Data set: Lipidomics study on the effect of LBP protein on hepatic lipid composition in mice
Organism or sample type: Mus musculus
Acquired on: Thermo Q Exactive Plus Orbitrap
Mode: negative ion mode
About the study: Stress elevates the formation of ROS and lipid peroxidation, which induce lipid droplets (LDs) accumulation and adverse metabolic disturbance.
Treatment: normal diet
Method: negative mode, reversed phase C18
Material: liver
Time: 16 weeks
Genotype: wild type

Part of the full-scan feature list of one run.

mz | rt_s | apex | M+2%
279.8547 | 500 | 4.4e4 | -
664.4160 | 501 | 3.5e5 | -
215.0175 | 501 | 1.4e5 | -
854.5619 | 501 | 1.2e5 | -
921.5487 | 501 | 1.1e5 | -
214.8826 | 501 | 7.1e4 | -
959.4553 | 501 | 6.2e4 | -
356.9190 | 501 | 4.6e4 | -
821.5132 | 502 | 1.0e5 | -
978.5056 | 502 | 9.9e4 | -
733.4784 | 502 | 9.1e4 | -
214.1431 | 502 | 6.7e4 | -
272.2294 | 502 | 6.1e4 | -
1076.5067 | 502 | 5.2e4 | -
390.9036 | 502 | 4.5e4 | -
569.3339 | 502 | 3.9e4 | -
1024.5002 | 504 | 2.6e5 | -
972.4874 | 504 | 2.4e5 | -
1098.5040 | 504 | 2.2e5 | -
210.9477 | 504 | 2.2e5 | -
1040.4726 | 504 | 2.1e5 | -
206.6388 | 504 | 2.0e5 | -
878.5184 | 504 | 1.8e5 | -
910.5142 | 504 | 1.5e5 | -
1092.4871 | 504 | 1.4e5 | -
1108.4607 | 504 | 1.3e5 | -
843.5431 | 504 | 1.3e5 | -
766.5335 | 504 | 1.2e5 | -
1020.4894 | 504 | 1.2e5 | -
908.4615 | 504 | 1.1e5 | -
1046.4921 | 504 | 1.1e5 | -
206.8899 | 504 | 1.0e5 | -
1166.4897 | 504 | 9.9e4 | -
1160.4756 | 504 | 9.4e4 | -
228.9583 | 504 | 9.3e4 | -
206.6449 | 504 | 7.4e4 | -
1176.4474 | 504 | 7.2e4 | -
527.3920 | 504 | 6.8e4 | -
206.8956 | 504 | 6.4e4 | -
1013.4869 | 504 | 6.0e4 | -
255.1218 | 504 | 4.9e4 | -
247.9808 | 504 | 4.8e4 | -
849.5484 | 504 | 3.9e4 | -
763.5569 | 505 | 2.4e5 | -
880.5277 | 505 | 2.2e5 | -
952.5022 | 505 | 1.6e5 | -
816.4758 | 505 | 1.2e5 | -
948.5151 | 505 | 9.7e4 | -
402.8822 | 505 | 9.0e4 | -
909.5461 | 505 | 7.6e4 | -
839.4997 | 505 | 6.2e4 | -
214.9495 | 505 | 6.1e4 | -
1088.4757 | 505 | 5.4e4 | -
506.3325 | 505 | 4.8e4 | -
1021.5183 | 507 | 1.2e5 | -
368.8871 | 507 | 7.2e4 | -
289.8834 | 507 | 6.9e4 | -
275.1482 | 507 | 5.5e4 | -
215.9858 | 507 | 5.5e4 | -
209.1164 | 507 | 5.0e4 | -
848.4620 | 508 | 3.0e5 | -
953.5358 | 508 | 3.0e5 | -
1007.5024 | 508 | 1.8e5 | -
916.4501 | 508 | 1.1e5 | -
238.9299 | 508 | 8.3e4 | -
503.8786 | 508 | 5.7e4 | -
300.8999 | 508 | 5.2e4 | -
944.5576 | 509 | 1.3e5 | -
211.8808 | 509 | 1.3e5 | -
377.0831 | 509 | 7.8e4 | -
504.8621 | 509 | 6.6e4 | -
592.8332 | 509 | 6.3e4 | -
576.8606 | 509 | 5.9e4 | -
308.9139 | 509 | 5.2e4 | -
384.8723 | 509 | 5.2e4 | -
249.8060 | 509 | 5.0e4 | -
946.5599 | 509 | 4.3e4 | -
644.8471 | 509 | 4.2e4 | -
966.4661 | 511 | 1.8e5 | -
276.7973 | 511 | 1.0e5 | -
588.8944 | 511 | 9.6e4 | -
1034.4517 | 511 | 9.5e4 | -
374.9041 | 511 | 8.8e4 | -
960.4488 | 511 | 8.3e4 | -
892.4609 | 511 | 8.3e4 | -
820.4608 | 511 | 7.8e4 | -
430.9252 | 511 | 5.9e4 | -
390.8678 | 511 | 5.5e4 | -
536.8803 | 511 | 5.0e4 | -
452.8604 | 511 | 4.8e4 | -
472.8307 | 511 | 4.7e4 | -
396.8896 | 511 | 4.7e4 | -
327.2519 | 511 | 4.4e4 | -
262.8779 | 511 | 4.2e4 | -
897.5456 | 512 | 3.1e5 | -
452.9196 | 512 | 3.0e5 | -
872.4618 | 512 | 2.7e5 | -
774.5003 | 512 | 2.4e5 | -
514.8895 | 512 | 2.2e5 | -
520.9066 | 512 | 2.0e5 | -
